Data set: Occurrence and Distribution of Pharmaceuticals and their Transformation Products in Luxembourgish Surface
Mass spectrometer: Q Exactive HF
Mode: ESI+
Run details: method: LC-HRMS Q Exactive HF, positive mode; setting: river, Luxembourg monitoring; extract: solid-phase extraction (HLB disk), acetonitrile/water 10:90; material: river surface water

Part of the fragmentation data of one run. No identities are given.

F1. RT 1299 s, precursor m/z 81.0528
m=65.9937 i=999, m=63.0066 i=370, m=81.0528 i=265, m=64.0144 i=85, m=64.9859 i=35

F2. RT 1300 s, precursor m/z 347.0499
m=347.0507 i=999, m=167.0318 i=244, m=203.0086 i=150, m=210.8940 i=43, m=185.0426 i=42, m=159.8909 i=22, m=113.9434 i=22, m=91.8761 i=22, m=71.0399 i=21, m=322.2000 i=21

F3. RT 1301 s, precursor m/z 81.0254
m=65.9937 i=999, m=63.0066 i=343, m=64.0144 i=83, m=64.9859 i=38

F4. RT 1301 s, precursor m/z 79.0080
m=63.9979 i=999, m=61.0108 i=344, m=62.0186 i=81, m=62.9901 i=34

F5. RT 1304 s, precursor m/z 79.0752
m=63.9979 i=999, m=61.0108 i=348, m=62.0186 i=82, m=62.9901 i=35

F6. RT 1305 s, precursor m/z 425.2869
m=425.2875 i=999, m=365.1938 i=642, m=281.1361 i=220, m=309.1308 i=57, m=322.3104 i=46, m=327.1414 i=44, m=207.0629 i=44, m=369.1517 i=28, m=67.0544 i=26, m=383.2049 i=19, m=178.9460 i=19, m=357.1479 i=19, m=95.0857 i=13, m=242.9790 i=13

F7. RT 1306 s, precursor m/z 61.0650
m=61.0650 i=999, m=61.0109 i=721, m=61.0843 i=225, m=61.0399 i=49

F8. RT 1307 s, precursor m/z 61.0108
m=61.0650 i=999, m=61.0109 i=664, m=61.0844 i=192, m=61.0399 i=49

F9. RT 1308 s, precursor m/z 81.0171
m=81.0171 i=999, m=65.9937 i=588, m=63.0066 i=214, m=64.0144 i=51, m=64.9859 i=20

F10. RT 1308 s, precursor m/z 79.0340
m=63.9979 i=999, m=61.0108 i=352, m=62.0186 i=81, m=62.9901 i=36

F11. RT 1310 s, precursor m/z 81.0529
m=65.9937 i=999, m=63.0066 i=371, m=81.0528 i=321, m=64.0145 i=87, m=64.9859 i=37

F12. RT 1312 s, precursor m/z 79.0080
m=63.9979 i=999, m=61.0108 i=347, m=62.0187 i=84, m=62.9901 i=36

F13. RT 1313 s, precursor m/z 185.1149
m=185.1152 i=999, m=139.0423 i=46, m=156.9465 i=46, m=79.0212 i=45, m=152.1873 i=39, m=82.1018 i=38, m=62.0526 i=37

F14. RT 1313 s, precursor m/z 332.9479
m=332.9485 i=999, m=208.9680 i=111, m=252.1373 i=80, m=215.1376 i=79, m=290.3405 i=76, m=188.1603 i=73

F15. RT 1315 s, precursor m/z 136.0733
m=65.9659 i=999, m=76.0444 i=910

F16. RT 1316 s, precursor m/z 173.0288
m=159.0133 i=999, m=173.0290 i=269, m=144.9976 i=104, m=130.9820 i=82, m=116.9663 i=59, m=156.9976 i=50

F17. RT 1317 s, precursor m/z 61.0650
m=61.0650 i=999, m=61.0109 i=822, m=61.0843 i=226, m=61.0399 i=44

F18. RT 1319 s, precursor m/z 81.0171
m=81.0171 i=999, m=65.9937 i=594, m=63.0066 i=212, m=64.0145 i=51, m=64.9859 i=21

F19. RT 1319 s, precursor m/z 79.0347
m=63.9979 i=999, m=61.0108 i=342, m=62.0186 i=84, m=62.9901 i=38

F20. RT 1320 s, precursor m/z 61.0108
m=61.0650 i=999, m=61.0109 i=782, m=61.0844 i=235, m=61.0399 i=41

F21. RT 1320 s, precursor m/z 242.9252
m=180.0632 i=999, m=197.0899 i=295

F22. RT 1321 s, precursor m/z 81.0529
m=65.9936 i=999, m=63.0066 i=359, m=81.0527 i=231, m=64.0144 i=88, m=64.9858 i=37

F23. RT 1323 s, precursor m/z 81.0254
m=65.9936 i=999, m=63.0066 i=362, m=64.0144 i=89, m=64.9858 i=36

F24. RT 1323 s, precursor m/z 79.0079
m=63.9979 i=999, m=61.0108 i=346, m=62.0186 i=85, m=62.9901 i=37

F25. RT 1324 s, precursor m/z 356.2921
m=356.2870 i=999, m=142.9385 i=51, m=76.0200 i=47, m=267.1073 i=44, m=58.9696 i=43, m=288.1565 i=43

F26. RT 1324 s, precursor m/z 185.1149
m=185.1153 i=999, m=139.0424 i=94, m=153.0876 i=51, m=79.9271 i=49, m=143.9712 i=44, m=86.9625 i=41, m=66.9568 i=38

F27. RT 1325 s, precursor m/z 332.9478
m=332.9487 i=999, m=208.1038 i=111, m=64.9565 i=56, m=92.9570 i=52

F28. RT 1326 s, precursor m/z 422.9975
m=422.9991 i=999, m=240.9817 i=801, m=223.0159 i=704, m=242.9790 i=432, m=287.0587 i=379, m=221.0192 i=360, m=90.9767 i=282, m=355.1529 i=243, m=287.1959 i=220, m=207.9137 i=164, m=180.0637 i=160, m=82.9451 i=89, m=181.0669 i=89, m=74.8922 i=68, m=89.0599 i=67, m=264.9351 i=66, m=142.9392 i=61, m=335.1829 i=59, m=100.8925 i=58, m=84.0364 i=58, m=181.8472 i=57, m=331.9026 i=56

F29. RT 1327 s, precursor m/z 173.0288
m=159.0133 i=999, m=173.0290 i=272, m=144.9977 i=105, m=130.9819 i=97, m=156.9977 i=61, m=116.9663 i=45

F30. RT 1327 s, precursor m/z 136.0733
m=128.9857 i=999, m=91.0542 i=900, m=83.9962 i=882, m=51.9981 i=865
